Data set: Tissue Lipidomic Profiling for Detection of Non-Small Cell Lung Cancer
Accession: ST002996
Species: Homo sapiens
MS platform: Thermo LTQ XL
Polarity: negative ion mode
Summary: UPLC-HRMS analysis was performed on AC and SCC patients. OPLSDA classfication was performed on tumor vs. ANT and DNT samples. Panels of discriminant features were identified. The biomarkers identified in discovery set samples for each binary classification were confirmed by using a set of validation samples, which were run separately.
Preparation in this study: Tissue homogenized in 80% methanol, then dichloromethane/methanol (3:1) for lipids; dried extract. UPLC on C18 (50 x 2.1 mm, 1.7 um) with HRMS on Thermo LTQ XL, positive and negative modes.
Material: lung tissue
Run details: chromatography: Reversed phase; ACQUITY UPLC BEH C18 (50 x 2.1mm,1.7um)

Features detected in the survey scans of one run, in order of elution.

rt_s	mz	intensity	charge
129	794.4958	1.7e5	1
129	166.0132	1.6e5	-
129	545.4197	1.5e5	1
129	311.1679	1.5e5	-
129	381.1730	1.4e5	-
129	327.2897	1.4e5	-
129	327.2323	1.3e5	-
129	279.0381	1.3e5	-
129	547.4356	1.2e5	-
129	567.4619	1.2e5	-
129	357.2792	1.1e5	-
129	321.2098	1.1e5	-
129	563.4303	9.7e4	-
129	655.4432	9.3e4	-
129	298.0692	8.7e4	-
129	173.0445	7.8e4	-
129	231.0866	7.5e4	-
129	461.3629	7.2e4	-
129	171.0186	6.1e4	-
129	468.1351	5.0e4	-
129	836.5109	4.9e4	-
129	133.0391	4.5e4	-
129	204.9879	4.5e4	-
130	591.4620	4.2e5	1
130	768.4809	3.3e5	1
130	421.3316	3.1e5	-
130	774.4917	3.0e5	1
130	929.5776	2.8e5	1
130	459.3259	2.7e5	1
130	697.3586	2.6e5	1
130	339.1992	2.4e5	-
130	596.3919	2.0e5	1
130	733.3353	1.8e5	1
130	796.5115	1.6e5	-
130	664.4554	1.6e5	-
130	311.2013	1.4e5	-
130	437.3632	1.2e5	-
130	457.1281	1.1e5	-
130	947.5874	1.0e5	-
130	499.3787	9.4e4	-
130	571.4357	9.2e4	-
130	471.3316	8.5e4	-
130	814.5211	8.4e4	-
130	769.3118	8.1e4	-
130	321.2193	8.1e4	-
130	358.2412	7.6e4	-
130	196.0095	5.8e4	-
130	458.1284	5.8e4	-
130	273.0973	4.7e4	-
130	118.9910	4.6e4	-
130	257.1750	4.3e4	-
131	215.0317	2.1e5	-
131	459.1277	1.3e5	-
131	217.0288	8.0e4	-
131	353.1996	7.5e4	-
131	456.1286	7.2e4	-
131	158.0808	6.8e4	-
131	252.0724	6.6e4	-
131	285.2064	6.5e4	-
131	311.2221	5.6e4	-
131	184.0139	5.5e4	-
131	288.9342	5.4e4	-
131	186.1123	4.6e4	-
131	218.0097	4.0e4	-
132	115.0384	7.6e4	-
132	381.2306	7.2e4	-
132	264.0635	4.2e4	-
133	508.3392	2.8e5	-
133	533.2903	1.4e5	-
133	309.1733	1.3e5	-
133	174.8277	1.3e5	-
133	983.5654	8.0e4	-
133	557.3242	7.5e4	-
133	475.3784	7.4e4	-
133	175.0245	7.2e4	-
133	187.0248	6.7e4	-
133	180.0036	6.1e4	-
133	149.0230	5.9e4	-
133	535.3592	5.9e4	-
133	202.0350	3.7e4	-
134	531.3445	4.1e5	1
134	172.8287	3.5e5	-
134	216.0120	2.3e5	-
134	701.4255	1.5e5	-
134	116.3264	1.5e5	-
134	144.0440	1.0e5	-
134	176.8246	5.8e4	-
134	104.0337	5.6e4	-
134	127.9973	5.1e4	-
134	188.9406	4.4e4	-
134	214.8502	4.0e4	-
134	162.0475	4.0e4	-
136	481.2978	4.1e5	1
136	168.8348	3.7e5	-
136	967.5690	2.9e5	1
136	341.2688	2.3e5	-
136	477.3031	1.6e5	1
136	266.1506	1.3e5	-
136	994.5891	9.1e4	1
136	161.9931	8.6e4	-
